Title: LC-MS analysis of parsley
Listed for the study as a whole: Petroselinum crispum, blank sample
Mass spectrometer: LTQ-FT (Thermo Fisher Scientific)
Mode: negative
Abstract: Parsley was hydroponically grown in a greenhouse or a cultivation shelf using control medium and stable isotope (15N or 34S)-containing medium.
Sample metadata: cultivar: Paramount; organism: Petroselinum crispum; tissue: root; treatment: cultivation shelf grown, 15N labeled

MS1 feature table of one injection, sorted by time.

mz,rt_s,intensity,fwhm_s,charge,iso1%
584.8058,669,3.5e4,10,-,-
1022.5852,669,3.5e4,13,-,-
348.8958,669,3.2e4,13,-,-
510.9062,669,3.1e4,13,-,-
594.8679,669,3.0e4,11,-,-
920.6515,669,2.7e4,10,-,-
1106.5461,669,2.5e4,11,-,-
720.6832,669,2.4e4,15,-,-
922.6495,669,2.4e4,10,-,-
819.6678,669,2.3e4,9,-,-
804.6458,669,2.1e4,11,-,-
708.7011,669,1.9e4,8,-,-
1006.6112,669,1.8e4,8,-,-
666.7199,669,1.8e4,8,-,-
368.5222,669,1.8e4,30,-,-
784.7711,669,1.7e4,11,-,-
742.6966,669,1.3e4,8,-,-
968.5730,671,6.8e4,13,-,-
702.7122,671,6.3e4,13,-,-
466.8031,671,6.3e4,15,-,-
854.6620,671,5.9e4,11,-,-
954.5977,671,5.9e4,13,-,-
1036.5612,671,5.7e4,11,-,-
970.5718,671,5.6e4,13,-,-
382.8417,671,4.6e4,17,-,-
1052.5355,671,4.3e4,13,-,-
686.7379,671,4.1e4,13,-,-
690.9459,671,4.1e4,19,-,-
432.8571,671,4.0e4,17,-,-
770.6996,671,3.9e4,15,-,-
836.6894,671,3.8e4,13,-,-
668.7674,671,3.3e4,13,-,-
1122.5212,671,3.0e4,11,-,-
602.7776,671,3.0e4,13,-,-
861.6500,671,2.9e4,8,-,-
888.6067,671,2.8e4,10,-,-
1120.5222,671,2.7e4,11,-,-
1104.5482,671,2.6e4,8,-,-
827.6542,671,2.3e4,11,-,-
450.8291,671,2.3e4,15,-,-
